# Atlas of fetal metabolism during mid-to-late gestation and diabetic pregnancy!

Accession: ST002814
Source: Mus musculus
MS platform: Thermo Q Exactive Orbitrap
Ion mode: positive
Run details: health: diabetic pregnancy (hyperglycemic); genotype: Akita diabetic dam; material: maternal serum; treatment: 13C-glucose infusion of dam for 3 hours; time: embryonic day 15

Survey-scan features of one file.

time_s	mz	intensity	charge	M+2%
396	337.0622	9.3e4	-	-
396	262.1276	5.9e4	-	-
396	149.1280	5.3e4	-	-
396	302.0984	4.7e4	-	-
396	248.9752	4.6e4	-	-
396	247.0569	3.6e4	-	-
396	216.0622	3.3e4	-	-
396	335.1424	2.1e4	-	-
399	191.0169	1.5e5	-	-
399	185.0551	8.1e4	-	-
399	361.1701	7.3e4	-	-
399	285.0115	5.8e4	-	-
399	328.1044	5.8e4	-	-
399	334.1381	5.0e4	-	-
399	287.9688	3.9e4	-	-
399	346.0510	3.6e4	-	-
399	201.1226	3.4e4	-	-
399	150.0755	3.0e4	-	-
399	178.1067	2.5e4	-	-
403	168.0762	3.9e5	-	-
403	413.0953	1.8e5	-	-
403	186.0615	1.7e5	-	-
403	145.0485	1.6e5	-	-
403	262.1014	1.2e5	-	-
403	210.0612	9.3e4	-	-
403	313.9818	7.6e4	-	-
403	351.1567	7.0e4	-	-
403	435.0770	4.7e4	-	-
403	127.0498	4.4e4	-	-
403	294.9222	4.0e4	-	-
403	389.1146	4.0e4	-	-
403	213.0150	3.0e4	-	-
403	275.1225	2.2e4	-	-
406	102.1278	2.1e5	-	-
406	256.1014	1.7e5	-	-
406	248.1117	1.1e5	-	-
406	211.0877	7.2e4	-	-
406	193.0941	7.0e4	-	-
406	322.1050	6.7e4	-	-
406	263.1105	6.1e4	-	-
406	252.0527	5.6e4	-	-
406	226.1080	5.4e4	-	-
406	287.1422	5.0e4	-	-
406	190.0492	4.9e4	-	-
406	192.0858	4.8e4	-	-
406	302.0886	4.2e4	-	-
406	315.0784	3.9e4	-	-
406	220.0631	3.5e4	-	-
409	189.1058	3.1e5	-	-
409	198.1257	2.9e5	-	-
409	165.0751	2.4e5	-	-
409	176.0772	2.0e5	-	-
409	264.1067	1.9e5	1	-
409	228.1069	1.8e5	-	-
409	166.0696	1.6e5	-	-
409	301.0732	1.6e5	-	-
409	116.0454	1.4e5	-	-
409	202.0678	1.3e5	-	-
409	256.1643	1.1e5	-	-
409	198.1731	1.1e5	-	-
409	147.0646	1.1e5	-	-
409	198.0687	1.1e5	-	-
409	181.0701	1.1e5	-	-
409	400.2424	8.5e4	-	-
409	219.0967	8.0e4	-	-
409	186.0958	7.9e4	-	-
409	282.1674	7.4e4	-	-
409	293.0966	7.4e4	-	-
409	263.0681	6.2e4	-	-
409	383.2018	5.2e4	-	-
409	188.0910	4.8e4	-	-
409	212.0776	4.6e4	-	-
409	244.1169	3.9e4	-	-
409	257.1485	3.9e4	-	-
412	162.0754	4.4e5	1	-
412	120.0601	4.2e5	-	-
412	120.0779	4.1e5	-	-
412	274.0888	2.9e5	1	-
412	212.0594	2.9e5	-	-
412	310.1192	2.7e5	-	-
412	183.0960	2.5e5	1	45
412	212.0857	2.4e5	-	-
412	212.1113	2.2e5	-	-
412	302.1431	2.2e5	-	-
412	307.0248	2.0e5	-	-
412	212.1045	1.8e5	-	-
412	127.0387	1.8e5	-	-
412	320.0725	1.7e5	-	-
412	85.0287	1.4e5	-	-
412	278.1084	1.4e5	-	-
412	169.0796	1.3e5	-	-
412	224.0931	1.3e5	-	-
412	307.1087	1.3e5	-	-
412	197.0064	1.1e5	-	-
412	199.0943	1.0e5	-	-
412	212.0805	1.0e5	-	-
412	292.1013	9.5e4	-	-
412	261.1370	9.3e4	-	-
412	669.1764	9.2e4	1	-
412	290.1527	9.0e4	-	-
412	199.0926	7.7e4	-	-
412	229.1113	7.6e4	-	-
412	258.1172	7.6e4	-	-
412	146.0595	7.5e4	-	-
412	282.9401	7.4e4	-	-
412	277.0985	7.4e4	-	-
412	79.4507	7.0e4	-	-
412	284.9378	7.0e4	-	-
412	448.0482	7.0e4	-	-
412	203.0144	7.0e4	-	-
412	212.0509	6.6e4	-	-
412	226.1275	5.4e4	-	-
412	306.0283	5.3e4	-	-
412	342.0427	5.2e4	-	-
412	246.0961	5.2e4	-	-
412	212.0735	4.6e4	-	-
412	245.1122	2.7e4	-	-
415	310.1116	4.2e5	-	-
415	719.0546	4.1e5	-	-
415	234.0961	3.5e5	1	-
415	332.0935	3.2e5	-	-
415	306.1471	2.6e5	-	-
415	338.0483	2.2e5	-	-
415	303.1374	2.0e5	-	-
415	239.1227	2.0e5	-	-
415	707.0720	1.9e5	-	-
415	429.1693	1.9e5	-	-
415	235.0915	1.8e5	-	-
415	339.0755	1.8e5	-	-
415	179.0543	1.7e5	-	-
415	404.1003	1.7e5	-	-
415	213.0935	1.6e5	-	-
415	340.0457	1.5e5	-	-
415	208.0630	1.4e5	-	-
415	721.0517	1.4e5	-	-
415	336.0515	1.2e5	-	-
415	446.0515	1.1e5	-	-
415	144.0649	1.1e5	-	-
415	367.1329	1.1e5	-	-
415	392.1196	9.9e4	-	-
415	198.0424	9.2e4	-	-
415	499.0545	9.0e4	-	-
415	240.1173	9.0e4	-	-
415	102.0275	8.2e4	-	-
415	79.2288	8.2e4	-	-
415	216.0855	7.8e4	-	-
415	177.0427	7.7e4	-	-
415	444.0545	7.7e4	-	-
415	237.1061	7.4e4	-	-
415	233.0622	7.2e4	-	-
415	79.0069	6.8e4	-	-
415	174.0754	6.3e4	-	-
415	142.0858	3.3e4	-	-
417	120.0617	4.4e5	-	-
417	294.1168	3.1e5	-	-
417	120.0711	2.7e5	1	31
417	308.1130	2.1e5	1	-
417	176.0910	1.7e5	-	-
417	178.0703	1.5e5	-	-
417	212.0632	1.5e5	-	-
417	358.1953	1.3e5	-	-
417	218.1490	1.2e5	-	-
417	290.1333	9.4e4	-	-
417	161.0913	8.9e4	-	-
417	330.0951	8.7e4	-	-
417	135.0662	7.1e4	-	-
417	360.1483	6.8e4	-	-
417	735.2302	5.9e4	-	-
417	159.0757	4.6e4	-	-
417	236.0720	4.2e4	-	-
421	405.0666	3.3e5	-	-
421	502.1428	2.5e5	-	-
421	156.0484	2.1e5	-	-
421	212.1294	1.6e5	-	-
421	263.0728	1.2e5	-	-
421	407.0945	9.7e4	-	-
421	222.0569	8.0e4	-	-
421	247.1391	8.0e4	-	-
423	192.1587	4.3e5	-	-
423	174.0866	3.9e5	-	-
423	494.1956	2.3e5	-	-
423	178.0581	2.0e5	-	-
423	324.1481	1.9e5	-	-
423	367.1629	1.6e5	-	-
423	219.1330	1.5e5	-	-
423	487.1793	1.4e5	-	-
423	491.1857	1.2e5	-	-
423	112.0868	9.1e4	-	-
423	231.1440	8.3e4	-	-
423	225.0666	7.7e4	-	-
423	233.1122	7.5e4	-	-
423	203.1019	3.6e4	-	-
427	92.0613	3.0e5	-	-
427	397.1196	2.3e5	-	-
427	306.0601	2.0e5	-	-
427	390.1033	1.9e5	-	-
427	394.1097	1.2e5	1	-
427	304.1486	1.1e5	-	-
427	281.0286	9.2e4	-	-
427	407.0736	9.1e4	-	-
